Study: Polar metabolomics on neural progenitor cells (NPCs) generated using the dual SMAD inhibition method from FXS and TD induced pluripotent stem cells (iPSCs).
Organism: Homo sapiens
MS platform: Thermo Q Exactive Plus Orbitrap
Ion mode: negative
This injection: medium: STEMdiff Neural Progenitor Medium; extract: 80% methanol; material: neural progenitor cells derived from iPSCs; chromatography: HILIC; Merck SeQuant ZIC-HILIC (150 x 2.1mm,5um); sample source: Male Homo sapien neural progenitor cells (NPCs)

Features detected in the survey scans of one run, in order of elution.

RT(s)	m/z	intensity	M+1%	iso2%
527	117.054	1.3e5	-	-
528	306.052	1.1e5	8	-
529	300.049	7.9e5	8	-
529	135.044	3.6e5	-	-
529	172.930	1.6e5	-	-
529	185.118	1.1e5	-	-
529	329.061	1.8e5	10	-
530	162.040	7.5e5	-	-
530	315.097	1.9e5	18	-
532	154.011	3.2e5	-	-
532	287.050	2.8e5	8	-
532	337.079	2.7e5	7	-
532	133.026	1.5e5	-	-
532	520.146	1.5e5	15	-
532	206.068	1.2e5	-	-
532	174.946	1.2e5	-	-
533	162.022	3.4e5	-	-
533	132.033	2.2e5	-	-
533	201.089	1.6e5	-	-
533	118.950	1.5e5	-	-
533	449.108	1.2e5	-	-
533	212.057	1.1e5	-	-
533	272.054	1.3e5	-	-
534	334.126	7.0e5	11	-
534	206.012	1.8e5	-	-
534	118.050	1.4e5	-	-
534	217.083	1.4e5	-	-
534	215.068	1.2e5	-	-
534	187.073	1.1e5	-	-
536	100.984	2.8e5	-	-
536	172.957	2.5e5	-	-
536	229.012	1.8e5	9	-
536	103.998	1.5e5	-	-
536	136.948	1.3e5	-	-
537	308.099	2.3e5	18	-
537	236.078	2.0e5	-	-
537	382.045	1.5e5	-	-
537	174.016	1.4e5	-	-
539	468.130	2.0e5	17	-
539	76.003	2.0e5	-	-
539	346.056	1.7e5	-	-
539	448.005	1.7e5	-	-
539	169.097	1.1e5	-	-
539	466.002	1.1e5	27	15
540	259.023	6.3e5	10	2
540	415.077	1.7e5	-	-
540	273.038	1.5e5	-	-
540	504.000	1.1e5	-	-
540	170.996	1.1e5	-	-
540	393.095	2.5e5	12	-
540	367.052	2.3e5	-	-
542	74.992	2.6e5	-	-
542	428.027	1.0e6	11	3
542	323.029	4.3e5	10	-
542	288.006	1.6e5	-	-
542	251.004	1.1e5	-	-
543	192.017	5.7e5	-	-
543	232.010	5.5e5	-	-
543	120.980	2.7e5	-	-
543	604.132	2.0e5	16	-
543	199.073	1.9e5	-	-
543	213.078	1.9e5	-	-
543	172.051	1.8e5	-	-
543	182.047	1.7e5	-	-
543	261.038	1.6e5	-	-
543	188.093	1.5e5	-	-
543	219.088	1.5e5	-	-
543	115.029	1.5e5	-	-
543	191.997	1.5e5	-	-
543	189.041	1.4e5	-	-
543	170.046	1.4e5	-	-
543	108.044	1.3e5	-	-
543	187.097	1.3e5	-	-
543	220.084	1.3e5	-	-
543	234.099	1.2e5	-	-
543	221.067	1.2e5	-	-
543	155.045	1.2e5	-	-
543	121.059	1.1e5	-	-
543	421.065	8.1e5	9	-
543	443.047	2.2e5	-	-
544	94.003	4.1e5	-	-
544	91.039	2.3e5	-	-
544	118.003	1.9e5	-	-
544	176.082	1.8e5	-	-
544	180.077	1.8e5	-	-
544	157.013	1.8e5	-	-
544	190.061	1.7e5	-	-
544	126.030	1.5e5	-	-
544	149.054	1.5e5	-	-
544	632.100	1.4e5	-	-
544	72.992	1.4e5	-	-
544	313.044	1.4e5	-	-
544	108.032	1.3e5	-	-
544	684.052	1.2e5	-	-
544	79.029	1.2e5	-	-
544	298.070	1.2e5	-	-
546	73.028	4.3e5	-	-
546	103.039	2.9e5	-	-
546	345.023	2.9e5	9	-
547	148.032	8.3e5	-	-
547	80.964	4.6e5	-	-
547	365.053	3.9e5	12	-
547	360.016	2.5e5	-	-
547	377.013	2.1e5	-	-
547	839.094	1.8e5	-	-
547	258.038	4.9e5	5	-
549	628.058	6.4e5	22	-
549	246.968	3.4e5	-	-
549	94.992	1.2e5	-	-
549	364.057	1.1e5	-	-
549	280.104	3.5e5	-	-
549	398.956	3.1e5	7	13
549	369.003	2.7e5	-	-
549	384.964	1.3e5	-	-
550	613.140	8.0e5	23	-
550	112.050	4.0e5	-	-
550	425.038	3.8e5	12	-
550	159.030	3.2e5	-	-
550	229.083	2.8e5	-	-
550	151.061	2.8e5	-	-
550	203.093	2.5e5	-	-
550	218.068	2.4e5	-	-
550	158.035	2.3e5	-	-
550	203.057	2.2e5	-	-
550	446.981	2.2e5	15	-
550	143.035	2.0e5	-	-
550	89.013	1.8e5	-	-
550	153.030	1.8e5	-	-
550	207.088	1.8e5	-	-
550	185.046	1.7e5	-	-
550	215.093	1.7e5	-	-
550	123.030	1.6e5	-	-
550	170.046	1.5e5	-	-
550	108.032	1.3e5	-	-
550	144.019	1.3e5	-	-
550	426.057	5.3e5	-	-
550	397.039	1.9e5	-	-
550	424.042	1.3e5	-	-
551	108.019	1.0e6	-	-
551	86.023	9.0e5	-	-
551	111.019	6.9e5	-	-
551	138.066	6.8e5	-	-
551	116.024	4.8e5	-	-
551	123.019	4.5e5	-	-
551	94.003	4.4e5	-	-
551	166.061	4.2e5	-	-
551	115.014	3.8e5	-	-
551	243.027	3.6e5	-	-
551	140.045	3.5e5	-	-
551	165.077	3.3e5	-	-
551	174.078	3.0e5	-	-
551	179.057	2.8e5	-	-
551	104.024	2.8e5	-	-
551	205.072	2.6e5	-	-
551	193.072	2.4e5	-	-
551	76.003	2.1e5	-	-
551	84.019	2.1e5	-	-
551	217.073	1.9e5	-	-
551	190.061	1.9e5	-	-
551	97.003	1.9e5	-	-
551	141.029	1.8e5	-	-
551	155.035	1.7e5	-	-
551	129.029	1.7e5	-	-
551	93.044	1.6e5	-	-
551	188.093	1.6e5	-	-
551	167.057	1.5e5	-	-
551	164.065	1.5e5	-	-
551	136.014	1.5e5	-	-
551	94.040	1.4e5	-	-
551	212.057	1.4e5	-	-
551	182.046	1.4e5	-	-
551	99.055	1.4e5	-	-
551	79.029	1.3e5	-	-
551	180.041	1.3e5	-	-
551	127.014	1.2e5	-	-
551	178.073	1.2e5	-	-
551	158.054	1.2e5	-	-
551	213.001	1.2e5	-	-
551	93.027	1.2e5	-	-
551	206.068	1.1e5	-	-
553	165.039	1.1e6	-	-
553	419.068	1.0e6	13	-
553	408.047	5.1e5	-	-
553	83.012	5.1e5	-	-
553	71.012	4.7e5	-	-
553	372.971	3.3e5	19	-
553	152.979	2.9e5	-	-
553	390.982	2.5e5	-	-
553	294.993	2.5e5	-	-
553	119.034	2.2e5	-	-
553	217.016	2.0e5	-	-
553	130.997	1.7e5	-	-
553	141.066	1.5e5	-	-
553	101.034	1.2e5	-	-
553	173.008	1.2e5	-	-
553	208.046	1.1e5	-	-
553	371.975	1.1e5	-	-
554	383.047	6.1e5	15	-
554	385.063	2.0e5	10	-
554	172.051	1.5e5	-	-
554	423.039	1.3e5	-	-
554	313.004	1.2e5	-	-
555	450.948	1.3e5	24	-
556	89.013	2.2e5	-	-
556	171.040	1.6e5	-	-
556	219.088	1.6e5	-	-
556	148.062	1.6e5	-	-
556	233.078	1.3e5	-	-
556	354.021	2.3e5	-	-
556	292.021	1.8e5	-	-
556	274.010	1.3e5	-	-
557	182.963	1.6e5	-	-
557	497.102	1.1e5	49	-
557	323.078	2.0e5	-	-
557	466.014	1.8e5	-	-
559	444.032	5.6e5	-	-
559	217.989	3.3e5	-	-
559	347.040	2.5e5	11	-
559	275.125	2.5e5	10	-
559	88.011	2.4e5	-	-
559	161.993	2.1e5	-	-
559	231.027	1.2e5	-	-
559	340.998	4.9e5	-	-
559	464.006	1.8e5	-	-
559	585.037	1.1e5	40	-
560	390.037	4.9e5	-	-
560	149.034	1.2e5	-	-
560	541.994	1.1e5	-	-
560	259.971	5.6e5	-	-
560	400.990	4.5e5	-	-
560	297.956	3.6e5	-	-
560	420.964	2.1e5	-	-
560	379.008	1.4e5	-	-
560	520.027	1.2e5	-	-
561	467.091	6.9e5	17	6
561	407.028	5.5e5	13	-
561	167.996	5.3e5	-	-
561	357.948	4.4e5	-	-
561	163.024	1.9e5	-	-
561	141.008	1.8e5	-	-
561	330.953	1.4e5	-	-
561	421.039	1.3e5	-	-
562	425.038	5.3e5	-	-
562	377.922	2.2e5	-	-
562	618.004	1.5e5	-	-
562	406.031	1.4e5	-	-
562	424.042	1.1e5	-	-
563	229.012	1.1e6	4	-
563	261.029	7.7e5	5	7
563	307.007	6.3e5	10	-
563	500.931	3.4e5	22	-
563	296.982	2.9e5	-	-
563	574.962	2.4e5	-	-
563	489.994	1.6e5	12	-
563	476.985	1.6e5	-	-
563	314.993	1.2e5	-	-
563	455.912	1.1e5	36	-
563	455.925	1.1e5	-	-
564	279.164	1.9e5	-	-
565	326.989	2.9e5	-	-
565	394.959	1.6e5	-	-
566	288.997	7.0e5	14	-
566	335.966	5.5e5	-	-
566	672.939	2.5e5	8	-
566	479.870	1.5e5	-	-
566	433.943	4.9e5	-	-
566	555.865	3.3e5	8	-
566	402.995	2.7e5	9	-
567	93.008	7.5e5	-	-
567	150.030	4.0e5	-	-
567	194.971	3.8e5	-	-
567	195.032	2.5e5	-	-
567	226.109	1.4e5	-	-
567	629.897	1.3e5	-	-
569	174.946	9.6e5	-	-
569	138.066	5.1e5	-	-
569	149.046	5.1e5	-	-
569	531.920	4.6e5	-	-
569	187.062	3.7e5	-	-
569	280.036	2.7e5	-	-
569	252.100	1.5e5	-	-
569	285.110	1.3e5	-	-
570	236.902	7.4e5	-	-
570	97.972	5.6e5	-	-
570	97.434	3.6e5	-	-
570	96.506	3.5e5	-	-
570	78.935	3.3e5	-	-
570	136.948	2.7e5	-	-
570	298.859	2.7e5	-	-
570	140.975	2.7e5	-	-
570	78.965	2.2e5	-	-
570	79.962	1.9e5	-	-
570	193.628	1.8e5	-	-
570	196.276	1.7e5	-	-
570	300.909	1.6e5	-	-
570	241.012	1.5e5	-	-
570	178.085	1.5e5	-	-
570	314.893	1.4e5	13	-
570	175.797	1.3e5	-	-
570	653.843	1.3e5	-	-
570	518.305	1.2e5	-	-
570	475.990	1.1e5	-	-
571	96.962	8.6e5	-	-
571	96.998	6.4e5	-	-
571	96.974	6.3e5	-	-
571	397.890	3.7e5	-	-
571	78.952	3.6e5	-	-
571	78.980	2.8e5	-	-
571	198.917	2.8e5	-	-
571	260.026	2.0e5	-	-
571	586.854	1.9e5	-	-
571	115.050	1.8e5	-	-
571	364.065	1.7e5	-	-
571	732.722	1.6e5	-	-
571	232.902	1.5e5	-	-
571	164.071	1.4e5	-	-
571	117.054	1.3e5	-	-
571	388.821	1.2e5	-	-
571	363.125	1.1e5	-	-
572	488.877	4.6e5	-	-
573	96.959	8.7e5	-	-
573	78.960	6.2e5	-	-
573	294.928	4.9e5	-	-
573	334.063	1.9e5	25	-
573	496.863	1.7e5	-	-
573	257.045	1.6e5	-	-
573	618.786	1.5e5	-	-
573	223.073	1.4e5	-	-
573	261.110	1.4e5	-	-
573	428.857	1.3e5	-	-
573	221.068	1.1e5	-	-
573	316.869	7.4e5	-	-
573	357.000	7.1e5	-	-
573	610.800	6.5e5	-	-
573	634.746	4.4e5	21	-
574	72.992	3.4e5	-	-
574	97.434	2.5e5	-	-
574	554.779	2.3e5	12	-
574	136.961	1.5e5	-	-
575	478.922	1.9e5	-	-
576	412.870	5.0e5	22	-
576	103.039	2.5e5	-	-
576	195.033	1.7e5	-	-
576	308.058	1.4e5	-	-
576	277.033	1.3e5	-	-
576	185.154	1.3e5	-	-
576	380.945	1.1e5	-	-
577	71.012	1.0e6	-	-
577	480.982	7.6e5	19	-
577	652.756	2.4e5	12	41
577	266.088	2.2e5	7	-
577	98.035	2.1e5	-	-
577	534.805	3.8e5	-	-
577	538.820	1.1e5	-	-
579	436.828	6.4e5	-	-
579	230.991	5.6e5	-	-
579	319.037	5.3e5	-	-
579	133.762	2.0e5	-	-
579	330.879	1.8e5	-	-
579	132.271	1.7e5	-	-
579	510.861	1.6e5	-	-
579	130.050	1.5e5	-	-
579	158.024	1.4e5	-	-
579	237.980	6.7e5	-	-
580	349.022	3.7e5	14	-
580	276.980	2.0e5	-	-
580	122.032	1.6e5	-	-
580	132.029	1.2e5	-	-
580	97.107	1.2e5	-	-
581	412.883	1.0e6	-	-
581	266.968	7.6e5	-	-
581	317.058	7.4e5	9	6
581	152.985	2.5e5	-	-
581	415.035	1.5e5	-	-
581	133.063	1.3e5	-	-
581	374.957	1.1e5	-	-
583	96.965	6.5e5	-	-
583	387.118	4.6e5	-	-
583	165.018	2.9e5	-	-
583	532.843	1.3e5	-	-
584	265.148	2.5e5	-	-
584	98.965	1.8e5	-	-
584	117.054	1.3e5	-	-
584	278.976	1.2e5	-	-
584	103.998	1.2e5	-	-
586	94.003	5.7e5	-	-
586	200.057	2.5e5	-	-
586	211.073	2.2e5	-	-
586	311.169	2.0e5	-	-
586	207.088	1.8e5	-	-
586	158.035	1.7e5	-	-
586	143.035	1.7e5	-	-
586	172.051	1.7e5	-	-
586	155.035	1.7e5	-	-
586	194.955	1.6e5	-	-
586	218.068	1.5e5	-	-
586	78.960	1.5e5	-	-
586	96.999	1.4e5	-	-
586	423.162	1.4e5	-	-
586	141.029	1.3e5	-	-
